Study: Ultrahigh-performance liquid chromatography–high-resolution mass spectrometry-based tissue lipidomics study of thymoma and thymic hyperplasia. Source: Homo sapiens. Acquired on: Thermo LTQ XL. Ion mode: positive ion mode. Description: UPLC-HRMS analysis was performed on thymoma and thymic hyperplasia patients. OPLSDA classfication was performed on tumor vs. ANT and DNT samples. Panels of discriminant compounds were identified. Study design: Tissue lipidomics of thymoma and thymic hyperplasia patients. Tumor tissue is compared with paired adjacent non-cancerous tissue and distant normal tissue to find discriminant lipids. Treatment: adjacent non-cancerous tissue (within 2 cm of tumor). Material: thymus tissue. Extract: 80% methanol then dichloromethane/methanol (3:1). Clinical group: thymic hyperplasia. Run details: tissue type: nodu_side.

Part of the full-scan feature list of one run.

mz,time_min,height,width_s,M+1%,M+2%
966.197,16.17,7.5e3,9,-,-
831.729,16.17,7.3e3,14,-,-
384.377,16.17,6.6e3,14,-,-
754.692,16.19,1.9e4,19,-,-
338.333,16.19,1.7e4,6,34,-
200.159,16.19,1.5e4,4,-,-
768.690,16.20,1.8e4,15,-,-
879.738,16.20,1.3e4,6,-,-
801.661,16.20,7.4e3,12,-,-
102.869,16.22,4.1e4,10,-,-
871.838,16.22,8.3e3,7,-,-
938.789,16.22,7.8e3,12,68,-
460.269,16.22,7.3e3,19,-,-
920.706,16.22,6.7e3,9,-,-
384.336,16.23,2.6e4,25,-,-
224.196,16.23,1.3e4,10,32,-
853.728,16.23,1.1e4,7,-,-
938.813,16.23,1.0e4,15,70,-
1067.837,16.23,9.0e3,8,149,-
224.447,16.23,7.9e3,11,-,-
897.872,16.23,7.8e3,10,-,-
871.668,16.23,6.8e3,6,-,-
339.329,16.23,6.5e3,8,-,-
200.162,16.25,1.8e4,11,-,-
1069.348,16.25,1.5e4,10,89,53
940.795,16.25,1.1e4,13,71,-
217.692,16.25,1.0e4,10,-,-
966.209,16.25,8.7e3,6,-,-
1150.882,16.25,8.6e3,7,84,-
908.770,16.25,7.2e3,15,-,-
895.823,16.25,6.8e3,6,-,-
429.427,16.26,1.3e4,22,-,-
974.816,16.26,9.3e3,16,72,-
384.368,16.26,9.2e3,18,-,-
896.625,16.26,7.2e3,6,84,-
867.785,16.26,7.1e3,17,-,-
891.684,16.28,6.3e4,15,54,18
870.713,16.28,2.5e4,6,-,-
896.865,16.28,1.3e4,15,-,-
102.130,16.28,8.3e3,6,-,-
897.679,16.28,7.6e3,8,-,-
912.777,16.28,7.1e3,7,-,-
755.695,16.29,1.2e4,17,-,-
572.442,16.29,1.1e4,37,-,-
473.394,16.29,8.2e3,15,-,-
385.338,16.29,6.5e3,6,-,-
780.707,16.31,5.2e4,17,53,-
1134.890,16.31,2.3e4,9,93,33
485.467,16.31,1.8e4,12,-,-
804.781,16.31,1.7e4,6,55,-
870.823,16.31,7.9e3,7,-,-
175.164,16.31,7.9e3,34,-,-
457.399,16.32,8.0e3,29,-,-
116.107,16.32,7.0e3,10,-,-
832.739,16.34,5.9e4,15,68,14
807.727,16.34,3.7e4,15,-,-
700.626,16.34,8.9e3,13,-,-
863.712,16.34,8.8e3,7,-,-
924.761,16.34,7.4e3,8,-,-
952.795,16.36,2.9e4,8,56,14
976.831,16.37,2.4e4,5,65,23
790.672,16.37,6.9e3,15,-,-
806.723,16.39,7.3e4,17,-,-
102.534,16.39,5.9e4,6,-,-
102.645,16.39,3.3e4,6,-,-
912.800,16.39,2.6e4,7,-,-
927.739,16.39,1.9e4,7,59,-
943.713,16.39,1.4e4,7,77,25
910.784,16.39,1.4e4,20,-,-
1122.888,16.40,2.2e4,6,69,-
443.420,16.40,1.7e4,92,-,-
102.129,16.40,8.6e3,14,-,-
385.341,16.40,8.6e3,32,-,-
104.115,16.40,8.2e3,14,-,-
835.757,16.40,7.3e3,11,-,-
797.744,16.40,6.6e3,7,-,-
823.759,16.42,2.4e4,6,42,-
244.191,16.42,8.6e3,25,-,-
799.679,16.42,7.6e3,6,73,-
876.792,16.43,6.3e4,4,-,-
768.707,16.43,5.1e4,16,-,-
826.698,16.43,2.0e4,5,-,-
851.710,16.45,6.3e4,12,50,-
867.684,16.45,3.7e4,5,68,24
825.694,16.45,2.2e4,10,-,-
841.669,16.45,1.7e4,8,40,-
268.076,16.45,8.1e3,13,-,-
1142.366,16.46,1.2e4,6,101,86
881.754,16.46,1.1e4,7,-,-
211.692,16.46,1.0e4,12,-,-
926.843,16.48,2.1e4,11,-,-
847.732,16.48,1.8e4,9,-,-
1152.896,16.48,1.8e4,10,99,-
273.494,16.48,1.3e4,17,-,-
898.597,16.48,1.2e4,4,161,-
877.801,16.48,8.8e3,7,-,-
241.547,16.48,7.9e3,7,-,-
338.330,16.49,1.8e4,14,-,-
942.810,16.49,1.6e4,13,66,-
855.752,16.49,1.5e4,5,-,-
899.631,16.49,1.5e4,7,85,-
200.155,16.49,1.3e4,8,-,-
882.755,16.49,1.1e4,12,-,-
899.943,16.49,1.1e4,5,-,-
914.789,16.49,1.1e4,10,-,-
221.412,16.49,9.3e3,9,-,-
793.179,16.49,8.2e3,7,-,-
121.126,16.49,7.9e3,6,-,-
221.540,16.49,7.6e3,8,-,-
899.747,16.51,7.1e4,6,52,-
903.809,16.51,4.0e4,14,23,-
200.160,16.51,3.3e4,10,-,-
384.336,16.51,2.8e4,18,-,-
224.700,16.51,2.7e4,10,-,-
769.710,16.51,2.3e4,15,37,-
1178.906,16.51,1.8e4,7,52,-
224.950,16.51,1.7e4,8,-,-
940.829,16.51,1.6e4,15,-,-
873.024,16.51,1.4e4,6,40,-
121.120,16.51,1.3e4,6,-,-
218.321,16.51,1.1e4,6,-,-
1043.837,16.51,1.1e4,13,-,-
283.645,16.51,7.8e3,6,-,-
102.981,16.52,5.7e4,10,-,-
198.296,16.52,4.8e4,6,-,-
218.196,16.52,4.1e4,10,-,-
200.159,16.52,3.8e4,8,-,-
899.873,16.52,2.5e4,6,-,-
428.337,16.52,2.3e4,22,-,-
218.446,16.52,2.2e4,10,-,-
916.796,16.52,2.0e4,6,-,-
855.738,16.52,2.0e4,4,74,-
872.547,16.52,1.5e4,9,64,-
339.334,16.52,1.3e4,9,-,-
198.217,16.52,1.2e4,6,-,-
198.378,16.52,1.1e4,5,-,-
283.548,16.52,9.7e3,13,-,-
383.335,16.52,9.3e3,18,-,-
283.839,16.52,6.5e3,14,-,-
901.826,16.54,3.8e4,6,-,-
898.704,16.54,2.8e4,13,-,-
338.333,16.54,2.7e4,5,-,-
872.947,16.54,2.3e4,9,-,-
872.983,16.54,2.2e4,7,-,-
103.093,16.54,2.0e4,13,-,-
800.629,16.54,1.9e4,13,-,-
872.554,16.54,1.8e4,4,238,-
898.907,16.54,1.8e4,7,-,-
873.005,16.54,1.7e4,6,-,-
1155.912,16.54,1.5e4,12,-,-
915.792,16.54,1.2e4,7,-,-
954.842,16.54,1.1e4,16,-,-
920.716,16.55,5.6e4,14,-,-
1136.905,16.55,4.2e4,6,73,38
1128.892,16.55,2.7e4,9,78,-
898.677,16.55,1.7e4,8,77,-
872.566,16.55,1.5e4,9,-,-
898.614,16.55,1.1e4,12,-,-
901.839,16.55,9.6e3,10,-,-
873.841,16.57,2.5e4,5,-,-
789.669,16.57,1.4e4,41,-,-
1196.918,16.57,1.0e4,7,-,-
791.564,16.57,7.7e3,11,-,-
898.745,16.58,4.8e4,8,-,-
872.683,16.58,2.1e4,5,-,-
1154.907,16.58,1.8e4,13,-,-
874.740,16.58,1.5e4,4,-,-
1110.887,16.58,1.5e4,8,49,-
360.362,16.60,7.4e3,22,-,-
1044.840,16.60,7.1e3,7,-,-
782.723,16.61,4.8e4,14,61,12
429.390,16.61,1.0e4,6,-,-
873.900,16.61,9.5e3,7,-,-
359.371,16.61,8.9e3,9,-,-
180.102,16.61,6.4e3,9,-,-
873.744,16.63,4.8e4,4,-,-
384.359,16.63,2.9e4,22,-,-
873.700,16.63,2.0e4,5,-,-
899.712,16.63,1.3e4,5,-,-
872.935,16.63,1.3e4,6,-,-
384.372,16.63,7.9e3,10,-,-
873.661,16.63,7.6e3,5,-,-
914.815,16.64,4.5e4,13,62,26
1124.905,16.64,2.5e4,8,85,-
1172.920,16.64,1.7e4,6,61,-
941.834,16.64,1.0e4,13,-,-
273.254,16.64,7.7e3,13,-,-
225.149,16.64,6.9e3,25,-,-
826.698,16.64,6.8e3,6,-,-
102.757,16.66,5.0e4,10,-,-
912.799,16.66,3.2e4,11,79,-
102.869,16.66,2.2e4,6,-,-
837.774,16.66,1.2e4,10,-,-
945.730,16.66,1.1e4,8,61,-
103.122,16.66,8.6e3,10,-,-
384.322,16.66,8.0e3,9,-,-
891.742,16.66,6.6e3,5,-,-
978.848,16.67,1.4e4,8,62,-
929.755,16.67,1.2e4,10,-,-
485.467,16.67,1.1e4,9,-,-
